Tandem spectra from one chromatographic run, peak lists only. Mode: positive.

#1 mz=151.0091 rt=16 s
m/z	151.0102	148.0347	147.0278	146.0302	133.9942	132.9999	132.9847	132.8209	132.0863	129.0204	128.9945	128.0194	115.9890	111.0113	110.0069	109.0084	90.9772	86.9944	82.0167	76.0755
Relative intensity	3953	767	2000	5142	535	628	628	628	558	2047	907	10000	302	605	535	953	1675	442	1116	9839

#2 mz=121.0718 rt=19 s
m/z	121.0703	121.0250	120.0871	120.0643
Relative intensity	10000	419	692	1111

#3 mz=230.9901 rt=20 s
m/z	230.9901	229.1590	223.0125	214.1074	213.1254	213.0851	213.0497	207.0305	202.0523	197.0573	196.0481	189.0179	188.1021	184.1022	171.0266	170.0859	123.0918	116.0687	109.0750	107.0213	98.9859	84.0662
Relative intensity	10000	803	895	1049	1821	803	864	864	1080	895	988	988	1573	1080	864	1296	1080	1420	988	864	1235	1204

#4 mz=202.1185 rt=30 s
m/z	202.1194	194.9411	186.0686	181.0092	178.9734	174.9903	174.9735	173.1176	160.9624	160.9452	156.1158	156.0660	155.9781	141.9928	138.9998	133.9868	132.9693	132.9518	122.0581	114.0534	112.9822	88.0859
Relative intensity	10000	817	436	1008	463	409	545	681	735	599	436	436	518	627	545	300	518	681	1063	1389	599	1635

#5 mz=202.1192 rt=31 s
m/z	202.1168	193.0013	184.0586	183.9804	183.0807	178.0780	167.0116	160.9674	159.9677	158.1311	158.0842	139.0026	126.9575	88.0756
Relative intensity	10000	599	539	718	1227	898	898	778	1198	419	839	1168	659	869

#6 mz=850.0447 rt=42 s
m/z	850.0435	809.0051	807.9992	712.0251	694.0148	675.9802	655.9883	583.9495	563.9750	541.4007	479.9880	471.9595	408.8651	357.8187	341.9052	331.9484	326.9129	315.0697	272.9805	245.9352	221.0830	193.0422
Relative intensity	3867	1605	10000	576	555	1173	699	535	741	885	659	638	699	535	494	617	617	576	741	844	515	535

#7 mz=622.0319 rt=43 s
m/z	622.0322	562.7687	559.0187	542.0396	486.9355	478.0589	449.9463	365.2430	331.9567	302.8829	290.9298	289.9565	269.9384	267.9451	248.9700	247.9880	247.9114	212.9166	204.9732	192.9665	190.9735	186.9622
Relative intensity	10000	517	696	539	517	674	674	539	966	494	1528	1326	1078	539	494	494	787	674	494	764	562	539

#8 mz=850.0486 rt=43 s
m/z	850.0513	841.7547	809.8375	809.0074	808.9299	807.9966	807.9083	775.7543	697.0086	656.0275	635.9661	560.0183	552.9917	544.9603	516.3950	453.8781	406.9627	375.9559	325.0938	168.0593	161.0396	143.0505
Relative intensity	2754	590	555	1879	483	10000	948	429	519	429	590	555	447	519	465	590	447	483	501	429	823	626

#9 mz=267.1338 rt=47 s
m/z	267.1348	249.0907	248.8909	237.9477	231.8658	225.0569	209.0381	206.0385	205.9887	190.0136	180.1131	180.0529	171.0663	170.9369	136.0623	132.9654	130.0847	127.0343	125.0583	96.0450	84.0819
Relative intensity	10000	580	906	870	688	942	688	761	688	580	797	833	942	544	2644	761	1196	616	724	942	1884

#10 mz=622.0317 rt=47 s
m/z	622.0335	575.9304	540.0164	477.9620	458.8623	432.0206	422.0433	410.8448	394.9724	363.0408	362.9476	361.3192	349.9786	334.9592	289.9299	282.9872	271.0059	269.9394	265.9425	247.9140	244.9250	228.9699
Relative intensity	10000	767	504	839	504	1007	504	551	504	576	551	767	528	767	623	528	528	576	1151	671	695	623

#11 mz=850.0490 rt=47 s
m/z	850.0411	808.9947	807.9980	807.8773	755.9332	695.9705	675.9810	635.9466	633.8599	631.8920	629.2290	583.9874	544.9115	495.8629	452.9495	440.0018	425.8604	402.0619	380.8625	359.9464	293.9911	212.9207
Relative intensity	2766	2234	10000	617	1000	894	1021	574	787	511	617	596	617	490	553	532	638	638	532	1447	490	596

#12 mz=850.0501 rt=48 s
m/z	850.0461	809.0255	808.0074	752.4894	734.2980	696.8554	676.9591	676.0532	675.9794	674.3387	616.2678	569.9781	544.0773	534.7853	433.9471	414.3293	341.9326	320.9137	292.9378	250.9149	248.9323	173.9890
Relative intensity	6074	3132	10000	681	627	654	1063	899	1716	681	872	735	1144	709	627	654	735	817	654	627	1090	709

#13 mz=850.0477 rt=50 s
m/z	850.0461	808.9888	807.9991	790.8898	741.0617	736.8301	733.3928	593.9062	588.0678	554.0043	530.8957	523.9333	484.0205	398.7974	396.8779	373.3820	359.9466	343.0302	328.9645	299.9283	245.9395	228.9120
Relative intensity	4622	1050	10000	424	442	424	516	424	424	534	608	479	497	405	405	516	681	405	442	589	424	534

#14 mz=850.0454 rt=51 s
m/z	850.0474	810.0101	808.9908	808.8702	807.9987	792.8224	749.7291	695.7063	682.8930	675.9795	583.9732	565.8965	563.9597	537.8218	431.9418	400.8910	380.9061	377.0667	337.9436	319.9286	161.0156	83.0196
Relative intensity	9824	598	2369	673	10000	823	598	873	823	2344	773	798	898	598	598	648	798	673	773	1097	598	748

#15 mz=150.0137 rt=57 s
m/z	150.0125	133.9795	130.9624	113.9409	110.9747	109.9938	104.0072	102.9697	97.0669	84.9588
Relative intensity	5205	1423	2966	772	1097	1382	1097	1057	1301	10000

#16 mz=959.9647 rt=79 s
m/z	959.9714	958.0122	922.9924	872.0463	833.4058	829.8998	822.3267	805.9693	750.9099	702.5918	677.9749	647.0050	580.7620	507.4916	476.8668	234.9677	229.9192	185.9495	180.9905	175.0336	106.9507	83.0260
Relative intensity	10000	2266	859	859	859	1172	781	781	898	820	820	820	859	1016	781	938	1055	1133	781	859	820	1406

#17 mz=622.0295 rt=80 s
m/z	622.0306	588.7946	586.7767	540.0164	519.0122	448.0679	393.9554	392.3535	352.9389	351.9543	334.8277	322.8586	316.9096	309.9443	294.8989	269.9382	248.9195	247.9266	246.9213	245.9398	230.9245	200.9801
Relative intensity	10000	674	505	484	442	505	442	463	547	421	484	842	590	442	463	632	442	863	569	1327	547	737

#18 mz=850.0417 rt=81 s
m/z	850.0502	813.9971	808.9948	808.6978	807.9988	805.8878	744.9020	736.9072	732.3152	686.3363	675.9639	675.0412	660.2409	655.9882	644.8891	610.9245	543.9649	460.7633	394.9743	310.9282	245.9348	84.0185
Relative intensity	3396	613	1179	519	10000	613	755	543	896	660	991	802	543	1061	543	519	566	543	519	472	991	472

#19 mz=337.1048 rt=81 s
m/z	337.1044	335.2622	335.1729	320.2864	294.0371	278.8593	273.9747	240.9439	204.9572	199.9584	199.0916	193.0096	171.0499	161.0140	153.0980	142.0782	134.9791
Relative intensity	10000	836	1338	401	602	468	836	970	1104	535	736	635	703	870	703	535	736

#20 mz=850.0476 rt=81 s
m/z	850.0456	809.0123	808.0053	732.8081	708.4213	695.7238	693.9772	675.9865	668.8375	635.9337	606.9588	570.9758	563.9814	543.9780	524.0035	471.9510	454.8874	438.9329	287.8477	239.9481	164.9252	83.0220
Relative intensity	6519	2969	10000	887	1024	1058	887	1877	887	922	887	956	990	1194	1024	922	887	990	1262	1365	853	887

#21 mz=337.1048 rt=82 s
m/z	337.1057	335.2729	334.9777	315.0075	313.0164	308.9723	297.9903	291.0834	280.0267	278.0947	269.0079	232.0464	219.0174	214.8748	212.9811	210.9146	201.0058	197.0462	190.8698	181.9873	147.9847	84.0816
Relative intensity	10000	1472	1082	1602	1385	1299	1039	909	866	1559	1299	693	995	693	866	779	952	995	1125	952	1646	1515

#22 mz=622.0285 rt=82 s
m/z	622.0276	602.0187	541.0194	540.0230	494.0076	486.9196	476.0047	389.9886	378.9685	373.9713	371.9833	354.0024	352.9345	309.9450	267.9396	262.9953	248.9045	232.9789	229.9093	200.0716	121.0283	90.9749
Relative intensity	10000	597	840	709	466	746	616	690	429	504	410	448	1381	410	485	634	560	634	578	429	429	429

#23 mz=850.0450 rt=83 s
m/z	850.0453	809.0112	808.0037	791.0314	787.0491	785.9768	725.5419	695.9806	686.8787	675.9727	656.8616	646.8079	613.8661	601.3550	543.9608	482.8801	465.9557	359.9403	320.9254	297.9727	236.9653	166.9579
Relative intensity	2751	2192	10000	537	649	515	559	693	649	872	626	739	626	559	739	671	515	559	760	604	515	582

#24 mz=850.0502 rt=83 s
m/z	850.0448	811.0055	809.0012	807.9984	694.6071	693.9895	685.8651	675.9780	659.0894	574.9382	563.9786	515.9584	503.9863	450.9789	341.9071	319.9309	287.9954	232.9201	228.9012	193.9957	166.0266	114.8925
Relative intensity	4854	936	1901	10000	877	1375	789	1140	789	702	1257	848	906	818	789	1140	731	1169	965	731	673	877

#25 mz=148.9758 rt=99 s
m/z	130.9685	130.0848	129.9983	122.0537	114.9361	106.9632	84.9605
Relative intensity	2064	1193	688	780	1147	1284	10000

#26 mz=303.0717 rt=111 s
m/z	280.1620	279.0614	267.0611	261.0406	252.9032	245.8946	245.1302	241.2135	227.1985	226.8901	223.0250	221.0703	212.0387	206.0843	190.0571	186.0857	168.9265	160.0914	144.0585	127.0388	126.9822
Relative intensity	958	917	792	1208	750	709	709	1333	1833	958	667	1417	917	1000	1417	1166	1250	958	1208	10000	833

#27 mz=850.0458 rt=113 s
m/z	850.0369	808.9965	808.0040	795.8655	765.8113	689.3864	684.0909	675.9839	552.9606	543.9695	503.0538	431.9469	411.9423	397.8535	340.9326	339.9340	320.9306	299.9326	291.9313	268.9156	245.9323	227.9218
Relative intensity	4197	2281	10000	1127	930	760	648	1324	845	1071	1042	732	648	676	817	873	845	873	676	676	1183	648

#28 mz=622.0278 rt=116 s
m/z	622.0269	558.0143	540.0092	497.3381	437.8998	416.9781	408.8413	400.7590	396.8741	328.9663	309.9603	296.8421	294.9388	291.9494	270.0248	221.9298	217.1673	208.9684	204.9796	183.9508	182.9682	164.9507
Relative intensity	10000	1367	1000	867	1067	933	767	733	733	933	733	733	833	1367	700	700	1267	800	733	867	933	1033

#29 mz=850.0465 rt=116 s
m/z	850.0420	809.0143	808.9653	807.9979	766.6637	755.7773	738.5496	693.9724	679.7140	678.3245	675.9827	635.9569	627.9761	623.5326	600.8851	543.9508	452.9246	332.9825	319.9344	245.9443	232.9243	83.0215
Relative intensity	1549	2703	1076	10000	604	945	1260	604	892	735	2047	604	630	577	945	630	630	604	1339	604	551	1129

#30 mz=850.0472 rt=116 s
m/z	850.0580	810.0156	809.0045	807.9993	807.8895	736.8047	710.9009	686.4134	683.7591	675.9757	656.9894	601.9165	523.9633	501.0074	492.9050	393.1212	319.9404	232.9497	228.9061	212.9145	158.9689	96.9217
Relative intensity	2408	710	1505	10000	946	581	710	624	473	1226	516	581	559	796	516	516	645	516	731	538	645	473

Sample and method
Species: Mus musculus
Acquired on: Bruker impact HD (Q-TOF)
Material: urine
Time: embryonic day 17.5
Project: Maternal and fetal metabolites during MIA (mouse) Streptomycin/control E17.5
